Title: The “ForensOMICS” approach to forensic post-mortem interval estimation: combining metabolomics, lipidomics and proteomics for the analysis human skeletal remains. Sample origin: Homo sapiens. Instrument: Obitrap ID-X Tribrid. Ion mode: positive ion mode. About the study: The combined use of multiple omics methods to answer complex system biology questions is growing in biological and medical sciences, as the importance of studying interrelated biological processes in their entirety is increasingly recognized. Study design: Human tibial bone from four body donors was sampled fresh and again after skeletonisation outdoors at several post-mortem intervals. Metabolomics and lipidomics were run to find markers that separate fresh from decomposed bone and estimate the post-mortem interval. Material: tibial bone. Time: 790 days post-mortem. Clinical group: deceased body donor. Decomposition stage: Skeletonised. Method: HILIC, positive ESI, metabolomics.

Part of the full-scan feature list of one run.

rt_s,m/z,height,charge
525,329.032,5.7e4,-
525,578.412,5.3e4,-
525,217.081,5.2e4,-
525,261.045,8.5e4,-
525,384.234,6.1e4,-
526,639.308,6.8e4,-
526,138.055,5.5e4,-
526,339.202,2.6e5,-
526,501.302,6.3e4,-
527,400.182,1.5e5,1
527,465.245,4.7e4,-
528,144.101,2.8e5,-
528,257.160,2.7e5,1
528,447.232,1.9e5,1
528,425.250,1.5e5,1
528,313.197,1.3e5,-
528,260.160,1.2e5,-
528,175.118,1.1e5,-
528,422.164,1.1e5,-
528,387.223,9.9e4,-
528,814.371,8.0e4,1
528,526.308,7.2e4,-
528,792.561,6.5e4,-
528,607.429,5.9e4,-
528,453.282,5.5e4,-
528,340.206,5.4e4,-
528,568.272,5.4e4,-
528,534.051,5.3e4,-
528,526.430,4.8e4,-
528,313.186,4.7e4,-
528,924.138,4.7e4,-
528,521.270,5.2e4,-
529,304.132,7.4e4,-
530,259.176,7.8e4,-
530,215.138,6.7e4,-
530,533.717,6.1e4,-
530,472.276,5.6e4,-
530,578.077,5.2e4,-
530,470.223,4.8e4,-
530,242.149,2.4e5,1
